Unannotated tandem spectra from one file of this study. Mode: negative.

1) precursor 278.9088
{"mass_to_charge": [278.9082, 272.9590, 262.9302, 226.9656, 175.9593, 174.9559, 164.9275, 158.9785, 150.9476, 148.9493, 146.9603, 130.9662, 114.9883, 86.9763],
 "rel_int": [124, 270, 89, 113, 53, 1000, 188, 618, 54, 164, 122, 512, 566, 68]}

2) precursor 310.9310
{"mass_to_charge": [242.9430, 232.9160, 146.9601, 118.9663, 112.9846, 102.9672, 86.9769],
 "rel_int": [394, 114, 713, 209, 1000, 274, 428]}

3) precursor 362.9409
{"mass_to_charge": [242.9430, 232.9160, 146.9601, 120.9386, 118.9663, 112.9846, 102.9672, 86.9769],
 "rel_int": [394, 114, 713, 300, 209, 1000, 274, 468]}

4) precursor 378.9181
{"mass_to_charge": [242.9430, 232.9160, 146.9601, 118.9663, 112.9846, 102.9672, 86.9769],
 "rel_int": [394, 114, 713, 209, 1000, 274, 428]}

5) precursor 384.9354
{"mass_to_charge": [242.9430, 232.9160, 146.9601, 120.9386, 118.9663, 112.9846, 102.9672, 86.9769],
 "rel_int": [394, 114, 713, 300, 209, 1000, 274, 428]}

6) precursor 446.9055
{"mass_to_charge": [242.9430, 232.9160, 164.9276, 158.9783, 146.9601, 130.9657, 118.9663, 114.9887, 112.9846, 102.9672, 86.9769],
 "rel_int": [171, 49, 386, 726, 309, 1000, 91, 694, 433, 119, 203]}

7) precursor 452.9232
{"mass_to_charge": [242.9430, 232.9160, 158.9783, 146.9601, 136.9266, 130.9657, 120.9386, 118.9663, 112.9846, 102.9672, 86.9769],
 "rel_int": [171, 49, 726, 309, 48, 1000, 130, 91, 433, 119, 203]}

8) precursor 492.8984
{"mass_to_charge": [242.9429, 226.9653, 216.9360, 166.9250, 164.9277, 158.9781, 146.9602, 136.9276, 130.9660, 120.9372, 118.9663, 112.9852, 102.9703, 86.9766],
 "rel_int": [132, 220, 39, 111, 398, 982, 299, 54, 1000, 149, 100, 248, 93, 212]}

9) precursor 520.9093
{"mass_to_charge": [294.8861, 242.9430, 226.9644, 166.9251, 160.9769, 150.9477, 146.9601, 120.9386, 118.9663, 112.9846, 102.9672, 91.0036, 86.9769, 70.9984],
 "rel_int": [171, 394, 373, 219, 309, 262, 713, 300, 209, 1000, 274, 729, 468, 205]}

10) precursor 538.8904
{"mass_to_charge": [304.9141, 294.8858, 288.9370, 226.9653, 174.9556, 164.9277, 158.9781, 148.9490, 146.9602, 130.9660, 120.9372, 114.9882, 112.9852, 86.9766],
 "rel_int": [328, 76, 297, 163, 1000, 203, 677, 125, 152, 509, 76, 522, 126, 108]}

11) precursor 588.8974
{"mass_to_charge": [242.9430, 232.9160, 226.9644, 216.9367, 166.9251, 146.9601, 136.9266, 120.9386, 118.9663, 112.9846, 102.9672, 91.0036, 86.9769, 70.9984],
 "rel_int": [394, 114, 306, 62, 219, 713, 110, 300, 209, 1000, 274, 729, 468, 205]}

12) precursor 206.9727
{"mass_to_charge": [206.9727, 176.9645, 162.9826, 134.9868, 132.9708, 118.9927, 116.9782, 102.9477, 91.0019, 75.0031],
 "rel_int": [581, 46, 916, 518, 202, 695, 53, 171, 1000, 107]}

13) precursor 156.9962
{"mass_to_charge": [156.9966],
 "rel_int": [1000]}

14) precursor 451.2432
{"mass_to_charge": [281.1398],
 "rel_int": [1000]}

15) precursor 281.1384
{"mass_to_charge": [281.1414, 96.9590],
 "rel_int": [1000, 999]}

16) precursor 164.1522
{"mass_to_charge": [164.1520, 161.1333, 131.0127],
 "rel_int": [192, 1000, 42]}

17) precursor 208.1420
{"mass_to_charge": [208.1431, 206.1284, 205.1229, 195.1380, 164.1520, 161.1333, 131.0127],
 "rel_int": [79, 55, 581, 110, 192, 1000, 42]}

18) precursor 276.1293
{"mass_to_charge": [273.1114, 223.0281, 219.0266, 218.0291, 208.1431, 206.1284, 205.1229, 195.1380, 164.1520, 161.1333, 131.0127],
 "rel_int": [98, 409, 116, 141, 79, 55, 581, 110, 192, 1000, 42]}

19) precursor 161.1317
{"mass_to_charge": [161.1330, 159.1155, 143.0860, 131.0130],
 "rel_int": [1000, 43, 37, 21]}

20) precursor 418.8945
{"mass_to_charge": [418.8950, 304.9139, 288.9371, 278.9082, 272.9590, 262.9302, 226.9656, 174.9559, 164.9275, 158.9785, 148.9493, 146.9603, 130.9662, 114.9883],
 "rel_int": [112, 382, 472, 107, 270, 75, 113, 1000, 188, 618, 146, 122, 512, 566]}

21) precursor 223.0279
{"mass_to_charge": [223.0278, 218.0292, 217.0338, 208.1415, 205.1227, 195.1376, 164.1522, 161.1330, 159.1155, 143.0860, 131.0130],
 "rel_int": [511, 227, 29, 107, 688, 81, 179, 1000, 43, 37, 21]}

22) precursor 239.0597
{"mass_to_charge": [223.0278, 218.0292, 217.0338, 208.1415, 205.1227, 195.1376, 164.1522, 161.1330, 159.1155, 143.0860],
 "rel_int": [511, 227, 29, 107, 688, 81, 179, 1000, 43, 37]}

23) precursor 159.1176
{"mass_to_charge": [159.1143, 143.0880],
 "rel_int": [1000, 912]}

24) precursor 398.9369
{"mass_to_charge": [398.9387, 369.1835, 331.1874, 307.1813, 293.1182, 271.1508, 207.1226],
 "rel_int": [1000, 140, 186, 154, 90, 69, 83]}

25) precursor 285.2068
{"mass_to_charge": [285.2085, 207.1226],
 "rel_int": [1000, 51]}

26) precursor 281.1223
{"mass_to_charge": [281.1198, 251.1486],
 "rel_int": [1000, 49]}

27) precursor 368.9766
{"mass_to_charge": [364.2155, 281.1209, 168.9864],
 "rel_int": [1000, 911, 168]}

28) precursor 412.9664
{"mass_to_charge": [364.2155, 281.1209, 168.9864],
 "rel_int": [1000, 911, 168]}

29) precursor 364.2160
{"mass_to_charge": [364.2163, 281.1218, 219.0272, 168.9884],
 "rel_int": [1000, 465, 379, 50]}

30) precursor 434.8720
{"mass_to_charge": [418.8950, 304.9139, 288.9371, 278.9082, 272.9590, 226.9656, 174.9559, 164.9275, 158.9785, 148.9493, 146.9603, 130.9662, 114.9883, 86.9763],
 "rel_int": [112, 382, 472, 107, 270, 113, 1000, 188, 618, 146, 122, 512, 566, 81]}

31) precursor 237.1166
{"mass_to_charge": [237.1162, 130.0162],
 "rel_int": [1000, 500]}

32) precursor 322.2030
{"mass_to_charge": [315.1949, 295.1502, 255.0291, 96.9587],
 "rel_int": [54, 1000, 91, 988]}

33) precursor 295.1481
{"mass_to_charge": [295.1474, 218.0278, 96.9588],
 "rel_int": [1000, 419, 808]}

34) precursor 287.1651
{"mass_to_charge": [287.1660, 217.0341, 112.9850],
 "rel_int": [1000, 108, 130]}

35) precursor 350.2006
{"mass_to_charge": [350.1974, 319.1361, 289.0865, 287.1660, 217.0341, 131.0138, 112.9850],
 "rel_int": [242, 330, 121, 1000, 108, 242, 130]}

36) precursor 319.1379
{"mass_to_charge": [319.1367, 295.1404, 289.0880, 219.0280, 218.0306, 217.0327, 131.0129, 96.9593],
 "rel_int": [1000, 809, 351, 337, 378, 165, 348, 291]}

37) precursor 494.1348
{"mass_to_charge": [492.1373, 462.1072, 460.1110, 380.0317, 378.0316, 369.0500, 367.0526, 224.0489, 173.0017, 171.9983, 171.0046, 170.0011, 151.9909, 126.9952],
 "rel_int": [786, 33, 78, 42, 102, 118, 286, 40, 30, 306, 71, 1000, 21, 62]}

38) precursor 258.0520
{"mass_to_charge": [258.0520, 218.0305, 198.0536, 130.0154],
 "rel_int": [1000, 434, 97, 106]}

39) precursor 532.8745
{"mass_to_charge": [418.8950, 304.9139, 288.9371, 278.9082, 272.9590, 262.9302, 226.9656, 174.9559, 164.9275, 158.9785, 148.9493, 146.9603, 130.9662, 114.9883],
 "rel_int": [112, 382, 472, 124, 270, 89, 113, 1000, 188, 618, 164, 122, 512, 566]}

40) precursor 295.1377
{"mass_to_charge": [295.1378, 210.0344, 209.0269],
 "rel_int": [1000, 78, 55]}

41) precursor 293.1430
{"mass_to_charge": [293.1414, 219.0281, 218.0305, 131.0124],
 "rel_int": [1000, 599, 636, 269]}

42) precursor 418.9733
{"mass_to_charge": [218.0304],
 "rel_int": [1000]}

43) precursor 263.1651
{"mass_to_charge": [263.1646, 258.0575],
 "rel_int": [1000, 98]}

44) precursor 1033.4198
{"mass_to_charge": [1033.4177, 987.4161, 539.2102, 529.1824, 473.1991, 393.1606, 375.1412, 359.1100, 355.1355, 340.1116, 321.0947, 306.0704, 263.1081, 187.0396],
 "rel_int": [25, 41, 965, 36, 163, 27, 1000, 69, 306, 53, 37, 40, 36, 49]}

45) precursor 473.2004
{"mass_to_charge": [473.1991, 393.1606, 375.1412, 359.1100, 355.1355, 340.1116, 339.1042, 321.0947, 319.0991, 306.0704, 263.1081, 187.0396],
 "rel_int": [163, 27, 1000, 69, 306, 53, 21, 37, 20, 40, 36, 49]}

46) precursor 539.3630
{"mass_to_charge": [529.1824, 493.2064, 473.1991, 393.1606, 375.1412, 359.1100, 355.1355, 340.1116, 339.1042, 321.0947, 319.0991, 306.0704, 263.1081, 187.0396],
 "rel_int": [36, 20, 163, 26, 1000, 69, 306, 53, 21, 37, 20, 40, 36, 49]}

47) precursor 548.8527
{"mass_to_charge": [418.8950, 304.9139, 288.9371, 278.9082, 272.9590, 262.9302, 226.9656, 174.9559, 164.9275, 158.9785, 148.9493, 146.9603, 130.9662, 114.9883],
 "rel_int": [112, 382, 472, 124, 270, 89, 113, 1000, 188, 618, 164, 122, 512, 566]}

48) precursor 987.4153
{"mass_to_charge": [987.4161, 539.2102, 529.1824, 473.1991, 393.1606, 375.1412, 359.1100, 355.1355, 340.1116, 321.0947, 319.0991, 306.0704, 263.1081, 187.0396],
 "rel_int": [41, 965, 36, 163, 27, 1000, 69, 306, 53, 37, 55, 40, 36, 49]}

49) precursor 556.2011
{"mass_to_charge": [539.2098, 529.1816, 473.1990, 393.1602, 375.1414, 359.1111, 355.1351, 340.1118, 321.0948, 319.1270, 306.0708, 263.1078, 187.0403],
 "rel_int": [891, 45, 162, 27, 1000, 67, 294, 54, 38, 26, 41, 36, 53]}

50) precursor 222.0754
{"mass_to_charge": [217.0331, 130.0176],
 "rel_int": [1000, 418]}

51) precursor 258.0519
{"mass_to_charge": [182.0494],
 "rel_int": [1000]}

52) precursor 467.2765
{"mass_to_charge": [319.1402, 307.1369, 295.1371, 258.0487, 218.0303, 182.0500, 130.0163],
 "rel_int": [389, 207, 480, 126, 1000, 807, 354]}

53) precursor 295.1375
{"mass_to_charge": [295.1383, 277.1828, 130.0154],
 "rel_int": [1000, 276, 286]}

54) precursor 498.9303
{"mass_to_charge": [321.1491, 219.1758, 218.0323, 171.1361, 112.9849],
 "rel_int": [43, 662, 1000, 89, 267]}

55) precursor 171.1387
{"mass_to_charge": [171.1373],
 "rel_int": [1000]}
